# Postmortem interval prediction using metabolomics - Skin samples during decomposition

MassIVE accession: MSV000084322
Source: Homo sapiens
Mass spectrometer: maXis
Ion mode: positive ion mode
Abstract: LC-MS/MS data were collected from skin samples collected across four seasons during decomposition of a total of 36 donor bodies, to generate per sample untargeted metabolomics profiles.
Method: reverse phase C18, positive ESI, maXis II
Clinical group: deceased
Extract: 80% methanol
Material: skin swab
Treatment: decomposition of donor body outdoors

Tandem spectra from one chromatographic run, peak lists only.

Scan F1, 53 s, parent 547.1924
233.0791  225, 234.0955  36, 247.8016  33, 267.0775  35, 325.1818  36
337.1039  999, 338.0069  42, 338.1097  216, 339.1017  32, 345.1900  34
391.1225  35

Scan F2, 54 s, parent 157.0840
93.7839  111, 105.0332  93, 118.7446  69, 137.0145  113, 157.0802  999

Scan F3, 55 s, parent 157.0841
95.9720  32, 98.0844  91, 106.9923  109, 121.0923  60, 130.0176  86
157.0839  999

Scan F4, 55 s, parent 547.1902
229.9376  34, 233.0810  206, 234.0837  133, 234.1749  33, 235.0765  35
243.0448  50, 337.1034  999, 338.1088  248, 339.1073  103, 366.1447  33

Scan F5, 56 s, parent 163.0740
104.9532  97, 105.0304  50, 163.0734  999

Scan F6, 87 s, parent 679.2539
229.8168  65, 243.1015  42, 261.1344  36, 337.0318  48, 337.1025  365
338.0054  45, 338.1065  121, 344.1357  36, 364.9885  38, 365.1324  999
365.9990  49, 366.0781  69, 366.1317  215, 395.0854  41, 409.0454  35
455.1889  40

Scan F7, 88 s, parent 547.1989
215.0030  77, 233.0699  147, 234.0880  72, 265.0646  87, 309.0602  94
336.8955  65, 337.0577  175, 337.1031  999, 337.7333  56, 338.1199  339
386.6572  38, 399.2197  40

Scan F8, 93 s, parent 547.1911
149.0079  94, 233.0702  111, 233.0853  111, 234.0784  58, 241.0824  115
261.0878  51, 311.1795  62, 336.9301  61, 337.1004  999, 338.0968  238
339.0741  81, 339.1140  81, 340.1594  72, 375.0686  34, 407.0243  56
409.0434  51, 413.2625  33, 460.0421  51, 531.4894  59, 545.0372  50

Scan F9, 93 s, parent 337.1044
109.0993  26, 337.1031  999

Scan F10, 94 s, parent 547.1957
204.9743  73, 233.0280  60, 233.0771  221, 234.0634  50, 278.3021  56
336.9704  62, 337.0193  59, 337.0475  116, 337.1035  999, 338.1037  409
338.1746  67, 339.1138  50, 363.2115  57, 375.1495  53, 387.1583  49
390.9878  35, 407.0647  53, 408.0543  92, 489.2584  38, 545.1282  50

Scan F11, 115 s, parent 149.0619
105.0336  223, 120.4329  77, 149.0606  999

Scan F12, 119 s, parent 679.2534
214.8261  35, 283.2892  31, 337.1031  413, 338.1066  42, 365.1385  999
366.0731  33, 366.1404  180, 367.1378  43

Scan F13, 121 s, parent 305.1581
92.0688  300, 138.0707  999, 164.9989  300, 269.1336  699

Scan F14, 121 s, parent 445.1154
76.8894  63, 187.1161  226, 202.0226  52, 233.0639  167, 234.0870  216
285.0686  153, 430.1264  73, 442.2951  125, 445.1151  999

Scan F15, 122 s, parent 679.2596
197.0276  34, 337.1080  375, 338.1149  102, 365.0464  45, 365.1360  999
366.0424  38, 366.1433  253, 367.1265  33

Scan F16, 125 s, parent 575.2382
145.0294  35, 198.0648  141, 233.0469  86, 253.0315  124, 260.3020  35
261.0458  80, 261.1193  448, 285.0549  77, 287.1775  35, 293.0831  126
293.2084  94, 294.7439  35, 316.1550  80, 335.9541  35, 337.0336  147
337.1126  699, 338.0972  245, 338.9428  43, 339.0917  73, 345.2233  41
365.0555  94, 365.1348  999, 366.0896  73, 366.1369  169, 367.1354  194
382.0500  82, 452.0760  84, 501.1213  65

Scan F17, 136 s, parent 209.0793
149.0273  536, 149.0606  999, 153.0950  620, 166.0676  620, 178.0108  284
194.0555  631

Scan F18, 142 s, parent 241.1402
105.0326  165, 121.1036  214, 195.0934  127, 201.1785  122, 211.1331  122
224.2833  46, 225.1135  127, 225.1466  158, 241.1436  999

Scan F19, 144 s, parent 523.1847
139.0395  50, 145.0460  75, 206.1316  75, 212.0907  69, 245.1499  96
260.1025  136, 283.3351  56, 284.1364  152, 285.1179  77, 305.2062  65
311.1100  69, 313.1070  79, 313.1720  83, 337.0357  121, 337.1093  999
338.0300  77, 338.0850  160, 338.1208  351, 338.8714  79, 352.0858  88
365.1442  83, 366.1383  160, 394.0022  73, 403.0819  79, 488.1709  52
490.2692  94, 521.2636  52, 523.1876  54

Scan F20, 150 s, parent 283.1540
130.0949  345, 135.0958  418, 137.0853  163, 153.1314  345, 165.1696  608
171.1581  708, 175.1128  145, 183.0940  299, 195.1730  363, 213.1487  363
223.0466  563, 227.2052  336, 234.0843  408, 235.0656  554, 241.0920  762
243.0398  717, 244.0922  163, 247.1446  272, 247.2488  263, 248.2323  472
265.0952  527, 265.1548  881, 265.2171  345, 268.0427  436, 279.0781  436
281.1403  999

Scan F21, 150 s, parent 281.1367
125.0687  320, 139.1101  164, 157.1251  268, 181.0675  125, 183.0806  272
197.0046  251, 213.1852  173, 233.0782  333, 245.2335  91, 247.1122  182
251.0783  147, 265.1501  311, 265.2505  212, 279.0885  203, 281.1339  999

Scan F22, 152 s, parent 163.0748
105.0320  400, 163.0751  999

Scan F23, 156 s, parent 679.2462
337.1040  693, 338.1013  34, 339.1088  44, 363.1090  32, 365.0536  41
365.1362  999, 366.1415  241

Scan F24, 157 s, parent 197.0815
164.0445  109, 179.1055  85, 197.0781  999

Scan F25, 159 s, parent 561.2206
207.1014  56, 213.9876  55, 214.0489  60, 215.1335  57, 231.0516  229
233.0663  65, 249.0652  337, 250.0695  52, 251.0667  55, 251.1347  52
259.0862  94, 285.0199  54, 299.0528  55, 310.2021  55, 311.0912  60
311.1469  76, 321.1396  59, 332.1514  51, 337.1066  205, 369.0814  54
387.0023  56, 387.0821  97, 387.1326  999, 388.0944  53, 388.1426  152
389.1479  91, 390.1596  77, 527.1144  56

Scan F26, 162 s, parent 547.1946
162.1209  36, 171.1043  32, 187.1135  36, 211.0134  38, 232.9918  34
233.0474  77, 233.0817  200, 234.0488  67, 235.0717  43, 258.1331  35
265.0574  31, 276.7915  34, 307.1489  43, 337.0219  77, 337.1028  999
338.1052  224, 339.0913  39, 339.1130  61, 339.6765  32, 342.1433  47
348.1604  37, 365.1449  92, 366.1490  33, 404.1530  52, 460.1010  36
474.2382  43, 481.2504  43, 544.1931  41

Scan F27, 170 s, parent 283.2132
105.0372  20, 109.0675  12, 111.0845  11, 112.0853  200, 113.0904  31
123.0371  30, 124.0193  16, 127.1055  16, 141.1212  15, 151.1488  17
185.1570  14, 191.1835  14, 213.1866  11, 225.1039  13, 243.0638  18
247.1342  14, 247.1576  13, 247.2438  25, 249.1397  11, 265.1144  15
265.1491  19, 265.2127  13, 265.2514  19, 266.1457  22, 266.2352  11
271.2307  15, 281.1434  11, 283.2130  999

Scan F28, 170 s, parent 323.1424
160.9763  515, 167.0607  999, 192.0953  651, 212.0830  273, 222.0770  696
229.0878  378, 249.1642  575, 259.1153  742, 275.1278  696, 305.1229  923
305.1521  636, 307.1432  591, 308.2122  666, 318.9630  591, 321.1642  938

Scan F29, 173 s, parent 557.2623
181.0469  747, 182.1396  850, 189.0928  563, 198.0821  425, 211.1396  505
249.9747  459, 251.1007  390, 255.1007  563, 255.1447  735, 260.0864  724
261.1131  551, 267.1641  471, 283.1601  505, 285.1313  471, 286.1441  459
298.1400  459, 301.1252  483, 305.0785  586, 320.1121  494, 337.0677  850
337.1028  976, 345.1150  379, 347.1813  724, 357.2036  586, 401.0918  999
409.1389  655, 419.1391  413, 555.2534  792

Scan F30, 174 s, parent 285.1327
103.0770  223, 111.1213  282, 112.0934  195, 117.0755  248, 127.0823  199
135.1142  279, 139.0414  223, 139.0734  149, 139.1097  208, 141.1605  124
167.0217  121, 167.1416  152, 193.1490  149, 211.0965  133, 213.1662  50
226.1091  155, 241.0623  158, 247.2267  121, 265.0244  171, 267.1577  112
277.0778  161, 283.1452  149, 283.2199  130, 285.1359  999

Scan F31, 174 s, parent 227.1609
95.0793  164, 96.0911  130, 99.0426  217, 99.0826  149, 105.0119  224
105.0338  116, 109.1031  320, 110.1084  125, 121.0864  118, 121.1066  67
123.0788  323, 127.1152  792, 133.1012  147, 137.0970  159, 149.0355  176
149.1286  253, 151.1128  412, 155.0800  149, 169.0778  156, 173.1257  99
183.1389  116, 191.1099  67, 191.1479  448, 192.1342  219, 209.0912  96
209.1519  999, 211.0949  159, 217.0669  91

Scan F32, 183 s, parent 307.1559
159.0584  56, 163.0601  39, 170.0527  52, 189.0177  45, 213.0450  30
219.1023  33, 229.1194  51, 233.1222  26, 234.1158  52, 247.1672  28
265.1254  39, 278.1641  37, 289.1303  46, 289.1477  42, 291.1278  28
291.2165  62, 295.0724  15, 305.0955  24, 305.1252  97, 305.1924  42
307.1529  999

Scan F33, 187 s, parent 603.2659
103.0417  204, 127.0652  270, 167.0231  204, 179.0593  210, 181.0446  572
185.0781  292, 205.0791  210, 209.0839  585, 255.0873  578, 261.1104  342
263.1175  191, 265.1351  470, 266.0953  184, 269.0937  191, 272.1394  194
287.1354  214, 291.1236  237, 335.1668  191, 335.2047  283, 337.1100  217
338.1119  220, 346.1663  194, 355.0912  289, 365.0815  220, 365.1414  999
415.1032  207, 415.1663  230, 518.1521  204

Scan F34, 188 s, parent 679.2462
337.0993  361, 338.1105  125, 365.1348  999, 366.1356  157, 367.1375  34

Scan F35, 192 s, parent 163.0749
106.0295  181, 163.0731  999

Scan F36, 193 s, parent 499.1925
151.0425  113, 197.0133  61, 199.0822  59, 227.1165  92, 233.0839  101
239.1246  99, 251.0933  83, 281.1635  70, 289.0988  62, 291.1296  84
305.0259  98, 311.1163  67, 317.1546  67, 335.3432  58, 337.1222  76
338.0746  56, 342.2731  88, 344.0334  98, 353.2009  62, 416.1290  73
419.1707  81, 440.1138  62, 480.2298  67, 488.0870  69, 497.0560  65
497.1721  190, 497.2471  117, 499.1975  999

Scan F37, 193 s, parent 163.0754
105.0299  549, 163.0776  999

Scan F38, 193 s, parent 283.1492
112.0932  101, 122.1080  73, 125.0922  76, 139.0545  55, 139.0807  50
139.1145  55, 161.0853  79, 163.1534  57, 166.1678  57, 178.9895  75
181.1178  49, 189.1288  58, 199.1796  47, 205.1139  45, 205.1858  62
211.1377  76, 215.0534  79, 216.0948  106, 225.1148  63, 247.2453  42
253.3174  47, 263.0896  41, 264.2503  76, 265.2457  85, 267.1265  67
269.0404  49, 275.1476  46, 283.1500  999

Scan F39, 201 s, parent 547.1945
233.0798  165, 335.1872  34, 337.1025  999, 338.1075  257

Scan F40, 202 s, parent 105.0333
95.0356  107, 105.0339  999

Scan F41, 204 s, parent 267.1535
96.0850  783, 124.0767  352, 153.0046  511, 163.1520  579, 183.1040  522
184.1479  420, 223.1594  760, 235.0851  465, 249.0695  806, 249.1502  999
249.1961  908, 265.1511  431

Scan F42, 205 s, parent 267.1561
112.0851  126, 165.1298  75, 209.1255  128, 225.0521  74, 232.1534  98
239.2053  66, 243.0393  43, 249.1138  65, 249.1398  32, 249.2366  48
265.1019  55, 265.1371  61, 265.2556  86, 267.1547  999

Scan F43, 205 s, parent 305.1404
107.1352  250, 145.0744  888, 163.0271  569, 191.1104  999, 195.0645  388
198.0870  458, 199.0666  805, 201.0290  680, 209.0941  708, 225.1592  236
241.0904  735, 247.0881  749, 266.9667  555, 267.0672  986, 268.1647  846
269.0652  458, 285.1769  555, 288.2186  569, 296.0095  180, 303.1574  444
303.2299  694

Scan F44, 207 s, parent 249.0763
112.8964  82, 129.0569  401, 160.9925  123, 171.1069  278, 177.0976  219
178.0398  114, 225.0421  201, 228.0531  319, 236.0883  105, 245.1016  205
249.0766  999

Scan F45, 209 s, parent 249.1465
105.0374  26, 129.0568  34, 135.1241  33, 152.8593  12, 173.0424  22
178.0967  34, 197.0061  42, 202.1108  18, 203.7719  44, 213.1787  21
215.0305  28, 231.1485  47, 233.1165  35, 249.1453  999

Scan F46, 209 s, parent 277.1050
149.0916  105, 163.0772  153, 163.1400  58, 205.0931  120, 209.1049  26
225.0296  99, 227.0402  122, 236.0819  75, 251.1045  99, 275.1094  125
275.1368  60, 277.1088  999

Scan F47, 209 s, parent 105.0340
103.0568  161, 105.0314  999

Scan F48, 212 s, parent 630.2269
131.0421  73, 131.0859  65, 149.0663  55, 149.0947  73, 157.0765  58
175.1574  93, 199.0605  85, 224.1443  63, 233.0827  55, 243.0562  77
247.1272  62, 265.0742  71, 291.1624  88, 316.1159  999, 317.1346  215
337.1046  433, 338.0800  56, 365.1425  66, 399.1157  89, 405.1504  70
433.1498  59, 437.0852  75, 441.1161  61, 452.2959  75, 455.1628  78
569.0650  70, 601.3490  68, 627.0754  64

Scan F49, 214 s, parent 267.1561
101.0605  428, 109.1021  951, 111.0846  904, 123.0377  999, 135.0624  416
135.1225  214, 160.1226  131, 169.0878  856, 181.0719  618, 183.1066  464
189.1397  618, 197.0144  297, 207.1263  440, 237.1574  500, 249.1208  535
249.1917  250

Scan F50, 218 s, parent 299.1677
99.0181  217, 105.0340  234, 123.0510  201, 125.0665  276, 135.0762  162
157.0802  188, 163.0984  237, 165.0721  182, 172.0773  253, 175.1222  162
181.0680  555, 183.0905  227, 183.1308  250, 184.0882  221, 189.1328  204
197.0608  178, 199.0734  162, 211.0813  464, 225.0872  276, 226.0819  234
239.2409  191, 251.1667  169, 258.1943  182, 261.1489  162, 281.1538  999
282.1561  519, 297.1268  217, 297.1539  260

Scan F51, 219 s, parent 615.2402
94.0737  174, 129.0736  294, 149.0677  183, 175.1118  174, 177.0932  268
191.0547  180, 219.1278  180, 233.0762  211, 265.1386  151, 267.0788  151
299.1123  217, 300.1853  191, 315.1525  197, 323.2036  185, 335.0968  166
337.0626  200, 337.1087  431, 338.1020  194, 349.1751  171, 351.2124  240
365.1415  151, 365.2038  157, 375.1911  283, 415.1680  214, 415.1920  391
570.3308  194, 613.3484  237, 615.2347  999
